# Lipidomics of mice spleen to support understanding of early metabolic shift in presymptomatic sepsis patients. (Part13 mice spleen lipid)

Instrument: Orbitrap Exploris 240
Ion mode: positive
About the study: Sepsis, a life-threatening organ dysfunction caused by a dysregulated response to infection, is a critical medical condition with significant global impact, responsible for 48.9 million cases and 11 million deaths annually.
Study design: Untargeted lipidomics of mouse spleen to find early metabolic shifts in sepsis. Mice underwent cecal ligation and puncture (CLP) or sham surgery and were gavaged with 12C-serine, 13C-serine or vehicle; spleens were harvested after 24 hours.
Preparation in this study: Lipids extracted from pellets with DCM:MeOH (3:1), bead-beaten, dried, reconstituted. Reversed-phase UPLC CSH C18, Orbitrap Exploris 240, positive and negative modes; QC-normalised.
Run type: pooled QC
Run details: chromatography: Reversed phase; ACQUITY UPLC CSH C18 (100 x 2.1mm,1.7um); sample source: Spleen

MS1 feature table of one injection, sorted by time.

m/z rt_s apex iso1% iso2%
424.778 584 5.2e5 - -
720.550 584 5.2e5 - -
1132.201 585 2.2e6 99 -
848.556 585 1.8e6 72 22
1146.215 585 9.0e5 95 97
1137.197 585 5.6e5 - -
832.582 585 7.1e6 52 17
907.243 585 1.0e6 78 73
732.590 585 1.0e6 42 -
894.554 585 6.6e5 75 -
770.606 586 2.4e6 53 15
778.576 586 9.7e5 56 -
883.688 586 7.2e5 57 -
811.526 586 6.1e5 - -
865.640 586 5.2e5 - -
808.584 587 2.0e6 43 -
814.535 587 1.2e6 - -
1084.237 587 5.4e5 - -
982.331 589 5.5e5 - -
892.283 589 5.3e6 55 43
877.160 589 4.1e6 87 -
1085.236 589 6.8e5 - -
815.538 589 5.8e5 - -
1164.137 589 4.7e5 110 -
899.140 590 3.0e6 - -
920.203 590 2.8e6 - -
880.159 590 2.1e6 54 24
789.609 590 1.7e6 19 -
908.198 590 1.1e6 69 95
928.212 590 8.9e5 38 -
1194.221 590 6.8e5 - -
921.204 591 2.7e6 - -
862.252 591 1.5e6 70 67
1195.220 591 8.8e5 88 60
896.278 591 8.1e5 - -
891.283 591 5.9e6 - -
1087.244 591 7.3e5 - -
953.248 592 3.7e6 54 25
879.159 592 3.5e6 - -
901.135 592 3.1e6 60 33
900.141 592 3.0e6 - -
896.301 592 9.0e5 - -
841.215 592 8.2e5 - -
818.568 592 6.7e5 54 -
927.214 593 2.8e6 - -
1074.233 594 2.8e6 56 32
1072.234 594 2.8e6 - -
1256.187 594 5.9e5 - -
879.286 594 5.5e5 80 -
692.523 594 1.1e6 43 16
1065.133 594 7.2e5 81 107
809.653 594 5.3e5 - -
1086.246 595 1.1e6 92 96
815.214 596 3.7e6 - -
816.214 596 3.2e6 - -
852.250 596 3.1e6 - -
817.214 596 2.7e6 50 23
878.287 596 7.2e5 - -
1100.266 598 2.1e6 107 -
894.298 599 5.9e5 - -
796.621 600 1.0e6 48 -
936.305 601 1.3e6 90 75
1008.205 602 6.1e5 89 52
750.544 602 1.5e6 53 -
1002.247 603 4.5e6 95 88
1058.311 603 3.0e6 92 98
1046.290 603 9.7e5 - -
1023.175 603 6.0e5 99 103
879.242 603 5.7e5 73 39
878.243 603 5.7e5 - -
760.238 604 4.6e6 77 59
1030.280 606 3.7e6 84 76
954.283 606 8.0e5 84 71
1047.289 606 5.4e5 53 27
768.554 606 6.0e5 42 -
991.185 608 2.6e6 59 36
726.542 608 8.5e5 46 -
1026.284 609 6.1e6 94 90
1005.167 609 6.0e6 86 83
1040.300 609 5.6e6 99 94
990.190 609 2.1e6 - -
748.586 609 1.7e6 44 19
1075.297 609 8.2e5 91 65
1074.297 609 6.8e5 - -
989.184 610 1.4e6 - -
794.607 610 1.3e6 56 -
1011.252 610 1.9e6 - -
967.211 610 1.8e6 91 87
1000.256 610 1.1e6 - -
870.553 610 5.7e5 - -
1019.261 610 4.7e5 - -
1010.160 611 9.1e5 - -
994.187 611 4.9e5 - -
824.558 611 4.6e5 46 -
808.583 612 2.3e6 49 -
1010.253 612 1.4e6 - -
998.245 612 1.1e6 66 -
709.515 612 1.0e6 - -
1001.267 612 7.2e5 - -
718.538 614 4.4e6 44 13
813.619 614 3.9e6 32 7
875.180 614 4.7e5 - -
1194.221 615 4.8e5 116 -
1086.250 617 2.2e6 101 92
731.228 617 1.2e6 - -
1065.134 617 6.7e5 93 94
1072.234 617 6.4e6 94 91
1071.219 617 9.0e5 - -
862.632 617 6.6e5 - -
728.229 619 4.6e6 62 49
1070.219 619 7.9e5 - -
763.236 620 5.9e5 - -
1068.133 620 4.6e5 67 -
1148.306 621 7.6e5 105 96
803.286 621 2.5e6 80 38
802.284 622 3.0e6 - -
1132.202 622 1.1e6 - -
1136.202 622 5.3e5 - -
1146.218 623 5.5e5 - -
859.147 623 1.2e6 - -
855.149 624 5.2e6 72 87
1161.233 624 5.1e6 106 70
877.267 624 3.5e6 78 42
760.238 624 2.4e6 - -
890.283 624 2.0e6 - -
840.173 624 1.8e6 - -
802.162 624 9.9e5 - -
1104.170 624 6.1e6 109 95
1160.233 624 4.0e6 - -
928.253 624 2.1e6 69 -
861.236 624 2.1e6 - -
839.173 624 2.0e6 - -
955.282 624 1.4e6 - -
704.212 624 1.0e6 - -
876.267 625 3.9e6 - -
858.148 625 2.1e6 - -
982.313 626 2.9e6 94 75
744.260 626 2.8e6 - -
891.214 626 1.4e6 - -
388.394 626 1.3e6 - -
840.217 627 5.4e6 36 -
966.250 627 5.0e6 - -
1060.349 627 4.3e6 - -
718.574 627 3.3e6 52 -
203.086 628 6.7e6 - -
860.235 628 1.9e6 - -
324.987 628 1.2e6 - -
371.101 628 4.7e6 - -
225.043 628 3.1e6 - -
300.061 628 1.6e6 - -
629.195 628 1.6e6 - -
1025.301 629 4.7e6 - -
1039.315 629 4.6e6 - -
429.089 629 4.4e6 32 -
281.051 629 2.4e6 - -
1014.305 629 2.4e6 - -
503.107 629 1.7e6 - -
266.999 629 1.5e6 - -
301.059 629 1.2e6 - -
250.318 629 1.2e6 - -
1032.316 630 4.1e6 - -
1000.464 630 4.0e6 63 -
249.577 630 3.0e6 - -
998.503 630 2.8e6 - -
250.076 630 2.7e6 - -
308.026 630 2.6e6 - -
249.818 630 1.7e6 - -
285.010 630 4.6e6 - -
203.081 630 3.8e6 - -
790.536 630 3.3e6 - -
249.827 630 2.7e6 - -
249.568 630 2.0e6 - -
250.068 630 1.9e6 - -
1049.299 630 1.8e6 102 -
227.022 630 1.6e6 - -
283.030 630 1.6e6 - -
223.064 631 2.1e6 - -
415.037 631 2.0e6 - -
250.325 631 1.8e6 - -
344.976 631 1.4e6 - -
967.248 632 2.9e6 - -
1051.299 632 2.2e6 - -
1055.426 632 1.6e6 - -
341.018 632 1.5e6 - -
1031.318 632 7.1e6 - -
665.460 632 4.2e6 - -
445.120 632 3.0e6 - -
1024.305 632 2.7e6 - -
1012.304 632 2.4e6 87 -
297.083 632 1.3e6 - -
983.266 633 2.7e6 - -
791.539 633 1.9e6 - -
1033.316 633 1.1e6 - -
266.999 634 1.3e6 - -
737.589 634 1.2e6 - -
778.588 634 9.8e5 - -
744.554 634 2.6e6 64 -
1342.926 634 2.6e6 85 -
702.213 634 2.2e6 - -
750.558 635 4.1e6 63 -
701.410 635 3.4e6 63 -
706.496 635 1.6e6 - -
1103.266 635 1.6e6 - -
819.279 635 1.4e6 71 -
982.313 635 1.0e6 - -
685.436 636 4.5e6 56 -
1398.991 636 3.9e6 85 44
748.585 636 2.5e6 54 -
777.233 636 9.4e5 - -
666.462 637 5.7e5 - -
929.252 638 8.2e5 - -
300.145 638 5.4e5 - -
956.283 639 4.9e5 - -
794.569 639 5.9e6 46 17
778.230 639 7.8e5 - -
796.621 640 3.4e6 59 17
949.199 640 1.0e6 - -
991.237 640 8.7e5 - -
951.198 640 8.5e5 - -
1195.220 641 1.1e6 - -
821.625 641 6.2e5 - -
684.203 641 7.3e5 57 -
1042.296 642 1.9e6 83 48
950.200 642 9.4e5 - -
1040.305 643 1.9e6 - -
820.622 643 1.1e6 - -
554.176 643 8.6e5 - -
1012.261 643 4.0e6 80 74
540.535 644 6.8e5 38 -
1005.166 644 5.7e5 - -
1007.165 645 6.5e5 - -
1011.251 645 5.5e5 - -
818.279 645 1.4e6 - -
936.305 645 5.9e5 93 89
880.245 646 8.8e5 - -
1006.170 646 6.2e5 - -
744.590 647 6.9e5 46 -
1042.333 649 9.3e5 - -
862.251 651 4.3e6 75 66
1043.327 651 6.0e5 - -
774.601 652 1.7e6 51 -
855.149 652 1.4e6 - -
819.193 652 8.6e5 52 37
858.148 652 5.5e5 74 33
938.249 653 4.7e5 - -
926.268 654 2.6e6 - -
822.637 654 2.3e6 53 -
876.267 654 1.1e6 86 -
856.150 654 1.1e6 - -
857.148 654 9.9e5 - -
910.217 655 1.4e6 85 73
634.541 655 1.2e6 42 -
817.193 656 1.2e6 - -
818.195 656 1.1e6 - -
742.573 656 5.3e5 53 -
776.230 656 9.5e5 - -
1160.232 656 7.9e5 - -
639.496 656 6.1e5 49 -
1106.170 657 2.0e6 65 41
1104.170 657 1.8e6 - -
655.470 657 5.4e5 47 -
836.617 658 9.1e5 47 -
770.568 658 6.5e5 - -
766.536 658 6.0e5 - -
1132.201 660 9.6e5 109 79
794.607 660 8.5e5 46 -
1071.219 660 6.2e5 - -
906.275 660 5.7e5 73 -
1070.220 660 4.8e5 - -
1161.233 660 8.1e5 106 -
801.161 660 5.9e5 80 66
878.245 661 4.8e6 78 64
774.539 662 6.4e5 - -
776.559 664 6.6e6 49 -
1180.188 666 8.2e5 65 42
670.188 667 6.5e6 67 48
775.254 667 4.0e6 65 33
1178.188 667 6.9e5 103 -
774.253 668 5.0e6 - -
720.294 668 5.4e5 - -
968.205 668 5.7e6 86 85
1089.249 668 1.1e6 - -
1072.235 669 6.1e6 96 92
996.237 669 1.1e6 80 -
749.616 669 7.9e5 17 -
768.589 669 7.5e5 - -
1024.268 669 7.0e5 92 67
1101.267 670 4.8e6 - -
1103.265 670 3.1e6 - -
1086.250 670 1.7e6 108 97
1105.263 670 8.9e5 52 19
1065.133 670 8.3e5 - -
1067.132 670 8.2e5 - -
1100.266 672 4.8e6 - -
1102.266 672 4.7e6 - -
1104.264 672 2.0e6 - -
1066.134 672 7.7e5 - -
1090.248 672 6.8e5 - -
1068.131 674 5.5e5 64 -
839.635 675 8.1e5 33 -
824.616 675 9.6e5 55 17
1148.306 677 1.6e6 107 110
838.632 678 1.5e6 - -
1151.305 678 1.2e6 59 32
851.252 679 1.4e6 - -
776.233 679 8.4e5 80 -
778.573 681 1.7e6 53 -
850.251 681 1.7e6 - -
1222.325 681 1.5e6 108 -
852.250 681 1.3e6 56 -
834.303 683 5.0e5 - -
862.251 683 4.2e6 88 65
876.267 683 8.4e5 73 72
860.237 684 5.9e5 86 -
817.193 685 2.7e6 80 73
855.149 685 2.9e6 81 75
716.286 685 1.3e6 - -
820.193 687 1.1e6 53 23
717.286 687 5.0e5 36 -
1086.292 691 7.5e5 105 99
1058.256 692 2.5e6 94 91
772.621 692 2.1e6 48 12
1114.318 692 4.9e5 - -
754.575 693 1.3e6 47 -
879.245 693 5.6e5 80 43
1115.319 693 5.6e5 99 -
796.622 694 4.2e6 52 15
878.245 695 7.3e5 - -
984.237 696 6.5e6 95 89
1040.295 697 6.2e5 95 -
1012.266 698 1.2e6 90 90
822.637 698 7.3e5 - -
802.285 698 5.2e5 - -
775.254 699 3.4e6 68 33
774.253 699 4.2e6 - -
778.236 699 5.2e5 - -
1257.187 701 4.6e5 - -
1100.266 702 3.8e6 94 92
1160.233 702 4.7e5 - -
1161.233 702 5.6e5 78 63
702.544 703 2.2e6 - -
1104.174 703 8.4e5 109 -
1148.307 703 8.4e5 - -
800.617 704 7.9e5 - -
703.547 705 9.6e5 24 -
1149.307 705 8.9e5 - -
1151.305 705 6.5e5 56 -
1088.249 706 1.1e6 65 -
1067.132 706 5.8e5 - -
780.590 706 7.0e5 56 14
794.569 707 1.3e6 51 21
771.573 707 1.1e6 32 9
1120.221 707 7.2e5 73 49
1086.249 708 1.2e6 109 -
1065.134 708 6.9e5 79 -
1118.222 708 6.5e5 100 -
1090.247 708 4.7e5 53 35
770.569 709 2.4e6 - -
1071.220 709 4.7e5 - -
1072.235 710 4.3e6 100 90
709.515 710 4.8e5 - -
960.361 712 1.1e6 79 72
1134.254 715 2.2e6 104 106
1162.291 716 9.6e5 111 -
1176.291 716 4.9e5 98 80
1190.316 716 1.3e6 110 -
774.540 716 8.8e5 52 16
838.632 717 3.9e6 55 18
1079.266 718 8.2e5 - -
1106.300 718 5.0e5 58 -
1076.271 720 1.1e6 103 99
1132.330 720 9.5e5 99 97
788.269 721 3.4e6 75 61
728.230 721 1.4e6 71 51
1135.330 721 5.7e5 56 -
1080.264 721 5.1e5 - -
773.625 722 7.7e5 - -
759.638 724 4.2e6 47 14
772.621 724 1.5e6 - -
1044.298 724 6.2e5 - -
785.653 724 1.3e6 50 17
1016.266 725 3.3e6 - -
1011.250 725 1.0e6 - -
1018.266 725 6.1e5 47 -
1026.281 726 3.3e6 96 -
1005.166 726 3.2e6 96 -
1040.297 726 2.3e6 101 96
778.575 727 2.3e6 49 -
1017.265 727 1.4e6 - -
992.185 727 9.3e5 54 -
728.559 727 5.3e5 - -
949.199 728 9.8e5 91 -
952.198 728 5.4e5 61 34
782.569 728 5.3e5 49 -
990.189 728 1.2e6 - -
991.183 729 1.4e6 - -
989.184 729 7.6e5 - -
712.289 729 5.2e5 - -
1009.164 730 1.4e6 - -
936.270 730 1.3e6 79 76
